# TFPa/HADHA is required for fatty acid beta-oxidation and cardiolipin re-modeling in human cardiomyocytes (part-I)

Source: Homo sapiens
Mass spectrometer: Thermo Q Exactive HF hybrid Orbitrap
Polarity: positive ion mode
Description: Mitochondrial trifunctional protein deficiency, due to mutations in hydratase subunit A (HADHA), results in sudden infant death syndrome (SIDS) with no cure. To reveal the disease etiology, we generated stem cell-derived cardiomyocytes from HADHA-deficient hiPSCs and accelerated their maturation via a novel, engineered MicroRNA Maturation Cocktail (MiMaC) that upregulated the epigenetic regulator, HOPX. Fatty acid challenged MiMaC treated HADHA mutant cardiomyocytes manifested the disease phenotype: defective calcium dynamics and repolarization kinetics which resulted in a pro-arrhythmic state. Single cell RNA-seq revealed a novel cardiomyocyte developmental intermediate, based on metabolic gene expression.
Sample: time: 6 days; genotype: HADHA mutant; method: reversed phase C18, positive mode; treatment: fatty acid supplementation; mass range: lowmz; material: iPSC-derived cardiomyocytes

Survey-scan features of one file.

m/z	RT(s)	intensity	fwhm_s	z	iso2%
760.3198	334	3.2e5	2	-	-
203.1560	334	2.7e5	3	-	-
130.1613	334	3.1e5	7	-	-
740.5198	334	1.3e6	3	1	-
834.5985	334	9.3e5	4	1	-
577.5190	334	3.9e5	4	1	-
998.2880	334	3.3e5	3	-	-
631.5665	334	3.1e5	7	-	-
179.6359	334	2.8e5	3	-	-
1000.2879	334	2.6e5	2	-	-
265.1435	334	1.7e5	4	-	-
798.5964	335	1.2e6	3	1	-
167.0339	335	3.5e5	5	-	-
818.5812	335	2.9e5	4	-	-
131.1627	335	1.8e6	3	-	-
546.5248	335	3.4e5	4	-	-
610.1838	335	2.6e5	2	-	-
732.5535	335	1.5e5	3	-	-
564.5348	336	1.3e6	4	1	-
830.6817	336	8.0e5	4	-	-
627.5341	336	6.7e5	4	-	-
809.6523	336	5.8e5	5	1	-
179.6402	336	5.3e5	4	-	-
741.5583	336	4.4e5	3	-	-
769.4743	336	3.7e5	3	-	-
179.6452	336	3.0e5	4	-	-
447.3472	336	2.6e5	5	-	-
179.8914	336	2.1e5	4	-	-
179.8958	336	1.6e5	4	-	-
855.6576	336	2.6e5	3	-	-
803.6641	337	4.1e5	4	1	-
777.6475	337	3.2e5	3	-	-
829.6794	337	1.5e6	4	-	-
192.1348	337	1.3e6	4	-	-
790.5307	337	1.3e6	4	1	-
764.5597	337	8.1e5	5	1	-
192.1403	337	7.8e5	4	-	-
192.3857	337	6.9e5	4	-	-
186.1352	337	4.8e5	4	-	-
192.3913	337	4.2e5	4	-	-
864.6382	337	4.1e5	4	-	-
759.6383	337	2.5e5	3	-	-
714.5423	338	2.1e5	3	-	-
236.1676	338	7.5e5	8	-	-
419.3154	338	2.7e5	3	-	-
186.3862	338	2.3e5	4	-	-
934.6380	339	5.5e5	4	1	-
186.1403	339	3.9e5	5	-	-
603.5345	339	3.8e5	3	-	-
917.6104	339	3.1e5	3	-	-
214.1065	339	2.5e5	4	-	-
138.0914	339	2.4e5	3	-	-
766.5348	339	1.2e6	5	1	-
436.3419	339	4.1e5	3	-	-
811.6679	339	2.7e5	2	-	-
325.2202	339	2.6e5	3	-	-
192.6483	339	1.9e5	3	-	-
186.1439	340	1.2e6	4	-	-
186.1493	340	7.5e5	4	-	-
657.5813	340	6.9e5	3	1	-
186.3948	340	5.4e5	4	-	-
186.4000	340	3.0e5	4	-	-
788.5187	340	2.5e5	2	-	-
820.5826	340	2.0e5	4	-	-
186.0629	340	1.5e5	7	-	-
129.1022	340	6.3e5	7	-	-
302.1442	340	3.4e5	2	-	-
233.1120	340	3.5e5	6	-	-
121.0284	340	2.2e5	4	-	-
214.9539	340	2.0e5	5	-	-
823.6403	341	1.3e6	4	1	-
135.0837	341	4.9e5	31	-	-
818.6006	341	3.5e5	4	1	-
180.1441	341	8.1e5	4	-	-
180.1492	341	5.1e5	5	-	-
413.2659	341	3.9e5	4	-	-
180.3951	341	3.5e5	4	-	-
775.5705	341	3.1e5	3	-	-
283.2744	341	2.8e5	3	-	-
180.3998	341	2.4e5	5	-	-
537.3946	342	2.2e5	3	-	-
581.5724	342	6.0e5	3	-	-
640.6616	342	3.3e5	3	-	-
889.6500	342	3.1e5	5	-	-
198.6481	342	2.8e5	4	-	-
282.2798	342	2.8e5	6	-	-
582.5938	342	1.2e6	4	1	-
559.5172	342	1.1e6	4	1	-
610.6244	343	5.6e5	2	1	-
142.0039	343	2.3e5	8	-	-
134.3811	343	4.3e5	4	-	-
134.3842	343	2.6e5	4	-	-
782.6054	344	5.1e5	8	1	-
203.1503	344	1.3e6	5	-	-
801.6192	344	9.3e5	6	-	-
203.1564	344	7.3e5	5	-	-
203.4012	344	6.4e5	5	-	-
888.6466	344	5.5e5	4	-	-
203.4072	344	3.9e5	4	-	-
192.6481	344	3.8e5	3	-	-
